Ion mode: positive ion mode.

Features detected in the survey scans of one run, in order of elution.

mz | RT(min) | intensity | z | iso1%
236.182 | 56.29 | 6.6e3 | - | -
203.096 | 56.29 | 4.5e3 | - | -
376.046 | 56.29 | 3.5e3 | - | -
1141.660 | 56.35 | 5.7e3 | - | -
608.266 | 56.35 | 4.1e3 | - | -
1102.636 | 56.37 | 9.0e3 | - | -
1125.544 | 56.37 | 4.8e3 | - | -
405.469 | 56.37 | 3.8e3 | - | -
821.892 | 56.37 | 3.8e3 | - | -
117.590 | 56.37 | 2.9e3 | - | -
818.436 | 56.37 | 2.5e3 | - | -
312.007 | 56.37 | 2.0e3 | - | -
822.410 | 56.40 | 4.4e3 | - | -
1118.653 | 56.40 | 4.1e3 | - | -
203.096 | 56.43 | 4.4e3 | - | -
1101.633 | 56.51 | 1.9e4 | - | -
811.901 | 56.51 | 1.7e4 | - | -
304.646 | 56.51 | 1.1e4 | 2 | 29
307.989 | 56.51 | 1.1e4 | - | -
154.000 | 56.51 | 1.1e4 | - | -
153.998 | 56.51 | 1.0e4 | - | -
269.948 | 56.51 | 1.0e4 | - | -
223.565 | 56.51 | 9.5e3 | - | -
570.827 | 56.51 | 8.2e3 | - | -
818.397 | 56.51 | 7.2e3 | 2 | 91
1279.559 | 56.51 | 6.7e3 | - | -
812.378 | 56.51 | 6.3e3 | - | -
829.391 | 56.51 | 6.2e3 | - | -
236.180 | 56.51 | 6.2e3 | - | -
812.921 | 56.51 | 6.1e3 | - | -
534.937 | 56.51 | 5.9e3 | - | -
1220.567 | 56.51 | 5.7e3 | - | -
1101.558 | 56.51 | 5.6e3 | - | -
304.629 | 56.51 | 4.5e3 | - | -
405.469 | 56.51 | 4.5e3 | - | -
819.917 | 56.51 | 4.2e3 | - | -
834.393 | 56.51 | 4.2e3 | - | -
626.345 | 56.51 | 4.1e3 | - | -
810.325 | 56.51 | 4.0e3 | - | -
305.138 | 56.51 | 3.6e3 | - | -
811.478 | 56.51 | 2.8e3 | - | -
381.036 | 56.53 | 3.8e3 | - | -
378.028 | 56.53 | 3.1e3 | - | -
265.954 | 56.56 | 2.3e4 | - | -
1116.558 | 56.56 | 4.7e3 | - | -
1103.620 | 56.56 | 2.2e3 | - | -
642.275 | 56.59 | 4.6e3 | - | -
550.827 | 56.59 | 3.4e3 | - | -
540.947 | 56.61 | 2.7e4 | - | -
810.339 | 56.61 | 2.7e4 | 2 | 76
377.041 | 56.61 | 1.2e4 | - | -
405.460 | 56.61 | 1.2e4 | - | -
307.989 | 56.61 | 1.2e4 | - | -
541.282 | 56.61 | 1.2e4 | - | -
269.948 | 56.61 | 9.8e3 | - | -
309.986 | 56.61 | 8.4e3 | - | -
378.040 | 56.61 | 6.4e3 | - | -
609.219 | 56.61 | 6.0e3 | - | -
1126.046 | 56.61 | 5.3e3 | - | -
810.476 | 56.61 | 4.9e3 | 2 | 70
1124.537 | 56.61 | 4.7e3 | - | -
405.187 | 56.61 | 4.0e3 | - | -
562.357 | 56.61 | 2.8e3 | - | -
1114.488 | 56.61 | 2.7e3 | 2 | 91
155.000 | 56.64 | 3.2e3 | - | -
267.952 | 56.69 | 2.4e4 | 1 | 9
154.001 | 56.72 | 9.2e3 | - | -
1419.696 | 56.72 | 2.9e3 | - | -
1103.643 | 56.75 | 2.3e3 | - | -
1123.053 | 56.80 | 4.1e3 | - | -
